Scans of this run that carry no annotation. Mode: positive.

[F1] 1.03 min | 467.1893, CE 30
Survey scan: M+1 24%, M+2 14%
<pre>
69.0700/14
170.1000/31
234.0983/100
</pre>

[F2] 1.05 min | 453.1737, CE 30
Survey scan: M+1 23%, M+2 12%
<pre>
69.0701/15
156.0843/17
170.0998/27
220.0825/67
234.0984/100
</pre>

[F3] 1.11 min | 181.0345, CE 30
<pre>
55.0546/18
56.0580/23
71.9903/11
73.9861/12
114.0374/24
115.0411/99
116.0331/35
117.0366/100
120.0563/13
122.0518/15
</pre>

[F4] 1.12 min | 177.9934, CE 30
<pre>
55.0546/14
71.9903/13
114.0373/100
119.0527/15
</pre>

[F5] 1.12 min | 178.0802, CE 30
<pre>
55.0546/14
71.9904/13
114.0373/100
119.0527/14
</pre>

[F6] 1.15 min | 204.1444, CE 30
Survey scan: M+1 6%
<pre>
51.0341/1
51.0371/1
144.1040/13
204.1443/100
</pre>

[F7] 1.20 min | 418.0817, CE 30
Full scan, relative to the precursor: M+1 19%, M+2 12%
<pre>
175.0391/24
207.0653/100
354.0798/7
</pre>

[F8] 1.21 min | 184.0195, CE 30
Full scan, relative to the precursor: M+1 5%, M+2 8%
<pre>
148.3360/12
184.0196/100
</pre>

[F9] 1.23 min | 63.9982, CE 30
<pre>
52.5376/91
52.6227/98
53.8576/98
53.9387/88
54.8689/84
55.1086/86
58.5400/91
58.8871/100
59.8873/94
60.9749/86
</pre>

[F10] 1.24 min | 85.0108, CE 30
<pre>
85.0108/100
85.0478/3
85.0649/1
85.0762/1
</pre>

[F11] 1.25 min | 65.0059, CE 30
<pre>
53.2292/1
59.9667/2
65.0058/100
</pre>

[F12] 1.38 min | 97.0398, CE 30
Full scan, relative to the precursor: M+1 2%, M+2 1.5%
<pre>
69.0449/39
97.0398/100
</pre>

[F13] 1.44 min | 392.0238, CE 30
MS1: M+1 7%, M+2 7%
<pre>
62.0117/4
109.9145/4
149.0228/16
150.0266/8
167.0322/5
237.8722/4
331.3137/4
392.0233/100
</pre>

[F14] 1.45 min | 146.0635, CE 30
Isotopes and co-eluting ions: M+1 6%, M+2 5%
<pre>
55.0546/14
61.0109/15
65.0059/7
81.0334/4
82.0653/16
87.0265/14
98.0603/11
101.0421/14
128.0496/10
146.0605/100
</pre>

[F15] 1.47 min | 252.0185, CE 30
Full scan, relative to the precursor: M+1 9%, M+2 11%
<pre>
84.0809/53
119.0528/4
160.0250/51
188.0199/100
</pre>

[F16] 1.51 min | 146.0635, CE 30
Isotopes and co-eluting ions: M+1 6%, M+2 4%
<pre>
55.0547/6
61.0109/5
65.0058/1
82.0652/4
87.0266/5
98.0601/4
101.0420/4
118.0651/1
129.0363/1
146.0602/100
</pre>

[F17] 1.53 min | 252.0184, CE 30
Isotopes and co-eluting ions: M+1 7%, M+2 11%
<pre>
84.0809/56
119.0527/4
160.0251/54
188.0200/100
</pre>

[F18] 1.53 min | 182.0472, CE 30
<pre>
116.0531/97
118.0488/100
136.0758/55
164.0705/80
</pre>

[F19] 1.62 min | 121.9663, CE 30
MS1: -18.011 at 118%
<pre>
79.0543/100
81.0700/78
94.0647/60
</pre>

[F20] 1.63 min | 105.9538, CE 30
<pre>
60.0447/5
64.9275/100
</pre>

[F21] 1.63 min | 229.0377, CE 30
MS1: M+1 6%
<pre>
183.0658/36
194.9677/25
205.9882/29
212.1643/27
218.1410/71
229.0360/100
</pre>

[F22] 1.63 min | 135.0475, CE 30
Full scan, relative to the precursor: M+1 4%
<pre>
55.0547/12
62.9902/10
67.0546/24
71.0493/12
79.0540/9
98.0056/8
99.0265/15
107.0599/11
117.0371/100
135.0469/60
</pre>

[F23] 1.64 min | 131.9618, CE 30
<pre>
58.0655/78
61.0109/100
68.0492/60
72.9032/57
86.0965/82
119.0328/66
</pre>

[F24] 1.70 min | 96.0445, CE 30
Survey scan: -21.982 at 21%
<pre>
78.0340/3
96.0445/100
</pre>

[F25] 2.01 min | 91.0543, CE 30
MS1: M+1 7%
<pre>
65.0388/16
91.0543/100
</pre>

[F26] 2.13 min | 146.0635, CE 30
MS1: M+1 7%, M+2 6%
<pre>
55.0546/35
61.0110/30
82.0656/26
86.0602/18
87.0263/23
98.0602/20
101.0419/32
121.9663/15
122.9698/15
146.0608/100
</pre>

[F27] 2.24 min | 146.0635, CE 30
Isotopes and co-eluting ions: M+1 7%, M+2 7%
<pre>
55.0547/34
61.0110/30
82.0654/26
87.0264/26
98.0604/18
101.0421/26
118.0653/10
121.9662/23
122.9702/18
146.0607/100
</pre>

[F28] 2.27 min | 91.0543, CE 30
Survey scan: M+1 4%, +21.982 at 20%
<pre>
65.0388/15
91.0543/100
</pre>

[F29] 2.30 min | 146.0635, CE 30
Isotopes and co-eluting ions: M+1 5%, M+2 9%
<pre>
55.0546/20
61.0110/19
65.0057/8
82.0654/21
87.0264/16
98.0602/16
101.0421/14
121.9663/14
122.9694/10
146.0605/100
</pre>

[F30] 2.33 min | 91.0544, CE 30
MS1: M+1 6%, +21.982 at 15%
<pre>
65.0388/15
91.0543/100
</pre>

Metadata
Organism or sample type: Arabidopsis thaliana
Instrument: Thermo Q Exactive HF hybrid Orbitrap
Run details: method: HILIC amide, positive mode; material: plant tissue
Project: Arabidopsis Nit1 knockout metabolomics
Repository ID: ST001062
